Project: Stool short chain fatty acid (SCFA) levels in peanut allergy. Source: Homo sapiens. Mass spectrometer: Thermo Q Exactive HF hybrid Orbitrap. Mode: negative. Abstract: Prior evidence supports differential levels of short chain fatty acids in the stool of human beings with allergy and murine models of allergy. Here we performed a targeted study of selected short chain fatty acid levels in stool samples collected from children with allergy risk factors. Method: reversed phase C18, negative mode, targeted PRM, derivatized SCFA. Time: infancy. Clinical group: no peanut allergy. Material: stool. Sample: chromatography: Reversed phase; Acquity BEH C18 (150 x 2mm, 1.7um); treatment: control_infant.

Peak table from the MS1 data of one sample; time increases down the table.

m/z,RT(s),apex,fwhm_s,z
174.9141,539,2.1e4,9,-
235.8613,539,1.3e4,9,-
479.0251,539,6.8e3,2,-
336.1682,539,6.0e3,2,-
402.0900,539,1.4e4,3,-
411.0376,539,1.4e4,2,-
201.9057,539,9.8e3,58,-
256.9373,539,4.8e3,14,-
242.8748,539,8.1e3,8,-
298.8877,539,7.7e3,45,-
199.8988,539,7.5e3,3,-
355.8556,539,6.6e3,11,-
295.8821,539,5.7e3,5,-
445.8320,539,5.4e3,2,-
354.8960,539,4.8e3,3,-
184.9498,539,4.8e3,2,-
407.1407,540,7.3e3,2,-
333.8956,540,6.7e3,18,-
438.0167,540,6.8e3,3,-
154.0137,540,5.5e3,3,-
409.1135,540,1.8e4,3,-
469.2814,540,5.4e3,2,-
377.1027,540,1.9e4,3,-
294.9855,540,1.1e4,54,-
379.0997,540,6.0e3,2,-
268.0764,541,2.9e4,3,-
272.9545,541,5.7e3,35,-
164.8965,541,5.1e3,6,-
456.8794,541,5.0e3,2,-
328.8948,541,5.0e3,1,-
199.8990,541,9.1e3,3,-
277.1845,541,8.3e3,23,-
415.8671,541,6.3e3,19,-
249.9049,541,5.5e3,37,-
420.8602,541,5.2e3,6,-
320.9040,541,9.4e3,52,-
257.1859,541,8.9e3,3,-
193.9262,541,6.4e3,58,-
468.8974,541,5.8e3,4,-
214.0184,542,1.3e4,26,-
339.9113,542,8.4e3,31,-
495.8467,542,8.2e3,28,-
177.9516,542,5.3e3,10,-
366.8879,542,5.2e3,7,-
174.9967,542,2.3e4,13,-
437.8488,542,1.3e4,47,-
317.8925,542,5.0e3,6,-
227.9667,542,4.9e3,21,-
367.1589,542,1.0e4,2,-
159.8931,542,4.9e3,11,-
365.8893,543,9.1e3,2,-
299.1492,543,5.1e3,6,-
261.9200,543,5.0e3,34,-
331.0722,543,4.9e3,4,-
181.0159,543,1.0e4,14,-
487.2378,543,1.9e4,3,1
214.9483,543,4.9e3,17,-
199.8990,544,1.1e4,2,-
469.9135,544,7.5e3,18,-
187.8883,544,5.2e3,3,-
171.0193,544,5.3e3,3,-
191.9308,544,5.3e3,6,-
378.1677,544,6.3e3,2,-
435.8944,544,5.3e3,2,-
323.9385,544,4.9e3,4,-
344.9794,545,1.6e4,6,-
166.9259,545,5.6e3,16,-
299.0267,546,1.2e4,2,-
401.1220,546,1.1e4,3,-
329.8388,546,1.2e4,35,-
199.8989,546,7.0e3,8,-
363.0430,546,5.4e3,2,-
241.8921,546,5.2e3,10,-
493.2249,546,2.6e4,3,-
345.0323,546,7.3e3,3,-
371.1578,546,6.3e3,2,-
336.1682,546,6.1e3,2,-
311.8338,546,5.4e3,9,-
308.1619,546,1.6e4,3,-
181.0164,546,8.9e3,3,-
452.1947,546,5.5e3,2,-
339.9104,547,7.8e3,2,-
278.9713,547,5.1e3,18,-
494.2282,547,7.7e3,3,-
475.8604,547,5.9e3,40,-
209.8335,547,5.4e3,8,-
333.8952,547,5.2e3,2,-
301.0308,547,4.8e3,7,-
174.9150,547,2.0e4,5,-
207.8364,547,1.4e4,58,-
246.1577,547,1.1e4,2,-
182.8995,547,1.1e4,59,-
497.3491,547,1.0e4,2,-
342.0515,547,9.7e3,3,-
344.0493,547,6.6e3,3,-
291.1664,547,5.7e3,3,-
321.1921,547,4.9e3,7,-
166.9547,548,5.9e3,7,-
307.1502,548,6.9e3,4,-
183.9126,548,4.9e3,16,-
234.1581,548,5.8e3,28,-
171.0194,548,5.1e3,3,-
465.2394,549,2.7e4,3,1
151.0392,549,1.4e4,18,-
387.1719,549,9.6e3,3,-
262.0471,549,8.9e3,3,-
492.2586,549,7.9e3,2,-
222.0518,549,5.7e3,2,-
191.1072,549,4.9e3,4,-
470.2764,549,1.4e4,2,-
360.1529,549,8.7e3,3,-
204.9366,549,5.9e3,2,-
160.9347,549,1.9e4,29,-
411.1853,549,1.3e4,3,-
174.9258,549,1.3e4,21,-
384.1530,549,7.1e3,4,-
415.1377,550,1.7e4,3,-
443.0963,550,8.6e3,2,-
350.8588,550,7.1e3,57,-
333.8957,550,4.8e3,2,-
311.1690,550,2.2e4,35,-
235.8619,550,1.3e4,6,-
209.9210,550,8.7e3,9,-
229.9372,550,8.3e3,44,-
190.9468,550,2.0e4,63,-
398.8870,550,1.2e4,31,-
357.1340,550,8.3e3,3,-
227.0924,550,7.5e3,18,-
166.0138,550,7.0e3,2,-
210.9368,550,6.3e3,2,-
253.9037,550,6.2e3,18,-
159.9383,550,6.1e3,6,-
451.2710,550,6.0e3,2,-
336.8564,550,5.9e3,47,-
408.2244,551,2.8e4,2,1
316.0304,551,1.4e4,3,-
482.8778,551,6.5e3,11,-
256.9206,551,5.2e3,3,-
338.0298,551,1.4e4,2,-
318.0285,551,1.4e4,3,-
196.9215,551,1.3e4,23,-
458.8623,551,8.6e3,40,-
340.0250,551,6.4e3,2,-
360.9694,551,6.1e3,2,-
187.9339,551,6.1e3,2,-
219.9310,551,5.7e3,4,-
261.9198,551,5.5e3,4,-
263.8896,551,5.2e3,2,-
449.0146,551,3.1e4,4,-
473.2161,551,1.5e4,2,-
369.8612,551,1.2e4,45,-
326.1362,551,9.2e3,4,-
354.0403,551,8.4e3,3,-
336.9904,551,8.2e3,3,-
160.8919,551,5.3e3,4,-
287.9129,551,5.2e3,2,-
391.8973,551,5.2e3,19,-
239.1288,551,5.2e3,12,-
300.0973,551,5.0e3,2,-
381.0271,551,1.9e4,2,-
370.9981,551,9.4e3,2,-
356.8311,551,9.2e3,4,-
334.0031,551,8.2e3,2,-
267.8482,551,7.3e3,15,-
284.9322,551,6.5e3,3,-
280.9384,551,6.1e3,13,-
207.9757,551,4.8e3,2,-
219.9499,552,2.1e4,60,-
184.0075,552,9.2e3,3,-
194.9882,552,7.1e3,8,-
273.0782,552,5.9e3,2,-
232.9318,552,1.6e4,59,-
264.9094,552,8.8e3,9,-
268.8687,552,8.7e3,42,-
225.9155,552,6.5e3,4,-
234.1582,552,4.8e3,2,-
488.8947,552,1.2e4,8,-
152.9246,552,7.5e3,15,-
222.9615,553,9.8e3,4,-
191.0709,553,8.3e3,10,-
204.9365,553,7.2e3,2,-
209.0851,553,2.7e4,3,-
224.9991,553,2.5e4,21,-
259.9095,553,1.9e4,60,-
326.1882,553,1.7e4,5,-
181.0172,553,7.3e3,2,-
185.9155,553,1.7e4,19,-
372.0229,553,1.6e4,2,-
448.0421,554,2.6e4,5,-
282.9365,554,2.5e4,3,-
456.0757,555,2.9e4,4,-
264.9346,555,2.8e4,6,-
370.0259,555,2.6e4,6,-
292.1635,555,2.6e4,3,-
343.1378,555,3.0e4,5,-
346.0801,555,1.6e4,5,-
388.0883,556,2.9e4,4,-
174.9141,556,2.7e4,9,-
289.1540,556,2.5e4,5,-
345.0859,556,2.5e4,4,-
